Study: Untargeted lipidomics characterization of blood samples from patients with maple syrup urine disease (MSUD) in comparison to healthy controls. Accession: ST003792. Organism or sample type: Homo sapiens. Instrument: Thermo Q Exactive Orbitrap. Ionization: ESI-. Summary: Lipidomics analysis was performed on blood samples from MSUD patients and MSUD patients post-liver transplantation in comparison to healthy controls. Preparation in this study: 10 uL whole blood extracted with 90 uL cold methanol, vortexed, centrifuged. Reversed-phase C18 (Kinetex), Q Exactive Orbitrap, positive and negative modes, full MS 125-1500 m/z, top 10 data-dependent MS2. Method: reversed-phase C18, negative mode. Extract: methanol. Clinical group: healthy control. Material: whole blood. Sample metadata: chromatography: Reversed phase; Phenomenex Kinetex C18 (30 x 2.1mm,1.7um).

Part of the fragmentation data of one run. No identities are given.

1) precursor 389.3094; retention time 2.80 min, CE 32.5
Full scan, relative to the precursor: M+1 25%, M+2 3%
strong (over 40%)	59.012

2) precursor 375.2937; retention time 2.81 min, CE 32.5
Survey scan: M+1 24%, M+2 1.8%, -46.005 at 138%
strong (over 40%)	58.975 117.857 254.758 259.948 362.782

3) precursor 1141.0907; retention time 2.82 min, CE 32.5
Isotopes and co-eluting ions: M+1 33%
strong (over 40%)	127.075 171.065 189.076
weak (up to 10%)	106.916 131.979 143.070 279.028 407.864 507.502 696.736 1070.904

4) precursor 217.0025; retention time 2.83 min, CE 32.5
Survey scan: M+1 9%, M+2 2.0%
strong (over 40%)	59.012 174.992
medium (10 to 40%)	217.002
weak (up to 10%)	56.939 66.897 76.050 82.879 94.095

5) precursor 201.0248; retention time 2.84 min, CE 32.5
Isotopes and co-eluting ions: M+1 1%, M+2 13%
strong (over 40%)	59.012
medium (10 to 40%)	201.025
weak (up to 10%)	87.007 157.034 159.014

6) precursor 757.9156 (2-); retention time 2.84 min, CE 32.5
strong (over 40%)	113.023 290.087 673.227 835.288
medium (10 to 40%)	161.045 325.341 425.584 438.143 565.835 572.181 655.224 836.293 876.288 1040.004

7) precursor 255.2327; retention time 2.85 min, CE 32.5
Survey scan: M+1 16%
strong (over 40%)	255.233
weak (up to 10%)	255.288

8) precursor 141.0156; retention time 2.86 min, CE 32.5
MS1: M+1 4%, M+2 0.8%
strong (over 40%)	59.012

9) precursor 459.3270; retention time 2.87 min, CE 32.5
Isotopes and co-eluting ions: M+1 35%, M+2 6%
strong (over 40%)	459.327
weak (up to 10%)	51.037 52.979 54.082 59.012 97.089 173.791 357.804 412.280 426.840

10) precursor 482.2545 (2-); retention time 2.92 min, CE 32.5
strong (over 40%)	78.957 96.968 241.012 283.264
medium (10 to 40%)	152.995 303.233
weak (up to 10%)	91.566 149.263 284.269 339.145 442.977 560.834 764.935 928.069

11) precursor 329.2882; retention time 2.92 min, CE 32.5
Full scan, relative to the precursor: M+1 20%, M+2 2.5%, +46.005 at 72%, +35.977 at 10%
strong (over 40%)	329.288
medium (10 to 40%)	74.989 311.276
weak (up to 10%)	93.000 126.874 128.993 295.245 313.256 316.097

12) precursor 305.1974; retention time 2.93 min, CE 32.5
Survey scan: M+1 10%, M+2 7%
strong (over 40%)	219.087 289.166 305.197
medium (10 to 40%)	59.012 141.016
weak (up to 10%)	81.990 95.922 137.032

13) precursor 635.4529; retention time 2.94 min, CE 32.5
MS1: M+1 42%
strong (over 40%)	59.012
weak (up to 10%)	71.012 89.023 101.023 286.746 308.849 524.803 628.617

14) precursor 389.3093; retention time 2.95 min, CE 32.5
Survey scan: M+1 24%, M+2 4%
strong (over 40%)	59.012

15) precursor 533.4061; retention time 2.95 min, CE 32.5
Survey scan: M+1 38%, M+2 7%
strong (over 40%)	59.012 473.385
medium (10 to 40%)	219.088 457.354
weak (up to 10%)	60.065 159.202 165.053 374.101 387.277 513.916 517.726

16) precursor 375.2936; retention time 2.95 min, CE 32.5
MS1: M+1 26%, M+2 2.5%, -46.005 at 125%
strong (over 40%)	55.973 61.906 83.049 84.968 97.986 302.877

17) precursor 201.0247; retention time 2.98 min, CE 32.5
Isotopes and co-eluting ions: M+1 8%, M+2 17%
strong (over 40%)	59.012
medium (10 to 40%)	201.025
weak (up to 10%)	87.007 157.034

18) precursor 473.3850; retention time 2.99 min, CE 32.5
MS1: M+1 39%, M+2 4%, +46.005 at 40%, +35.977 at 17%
strong (over 40%)	219.087 473.387
medium (10 to 40%)	59.012 387.274 457.356
weak (up to 10%)	95.103 207.964 280.013 426.724

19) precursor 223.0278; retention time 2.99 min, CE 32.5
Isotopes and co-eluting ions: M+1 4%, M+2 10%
strong (over 40%)	223.028
medium (10 to 40%)	59.012
weak (up to 10%)	95.114 166.089

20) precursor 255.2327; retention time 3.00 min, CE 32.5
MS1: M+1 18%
strong (over 40%)	255.233
weak (up to 10%)	255.288

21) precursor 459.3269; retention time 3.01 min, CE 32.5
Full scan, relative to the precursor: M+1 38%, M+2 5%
strong (over 40%)	459.327
weak (up to 10%)	51.035 51.037 225.054 324.954 382.121 424.669

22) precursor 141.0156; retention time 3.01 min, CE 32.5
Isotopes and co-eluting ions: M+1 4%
strong (over 40%)	59.012

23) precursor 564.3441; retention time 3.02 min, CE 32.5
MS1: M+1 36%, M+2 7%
strong (over 40%)	564.344
weak (up to 10%)	111.918 229.952 307.293 372.294 462.891

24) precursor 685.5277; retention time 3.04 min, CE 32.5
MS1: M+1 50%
strong (over 40%)	78.957 168.042
medium (10 to 40%)	78.018 85.979 96.892 159.842 216.106 351.047

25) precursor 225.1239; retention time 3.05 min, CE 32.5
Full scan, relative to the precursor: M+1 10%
strong (over 40%)	225.124
medium (10 to 40%)	182.117
weak (up to 10%)	51.758 54.090 61.168 65.410

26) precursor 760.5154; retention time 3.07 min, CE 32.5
strong (over 40%)	78.957 168.042
medium (10 to 40%)	152.995 255.233 281.248 686.533
weak (up to 10%)	59.012 96.968 169.046 277.217 279.232 283.265 303.235 740.999

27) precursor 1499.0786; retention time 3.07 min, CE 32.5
strong (over 40%)	283.264 723.498
medium (10 to 40%)	152.995 303.233 419.257
weak (up to 10%)	314.711 371.764 437.269 439.227 810.529 838.884 1159.239

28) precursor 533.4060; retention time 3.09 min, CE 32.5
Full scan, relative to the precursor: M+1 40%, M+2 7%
strong (over 40%)	59.012 473.385
medium (10 to 40%)	219.087 457.355
weak (up to 10%)	387.275

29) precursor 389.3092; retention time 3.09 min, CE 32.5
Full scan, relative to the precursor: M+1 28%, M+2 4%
strong (over 40%)	59.012

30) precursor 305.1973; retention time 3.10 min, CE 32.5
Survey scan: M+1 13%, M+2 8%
strong (over 40%)	219.087 289.166 305.197
medium (10 to 40%)	59.012 141.015
weak (up to 10%)	82.877 114.963 116.059 183.880
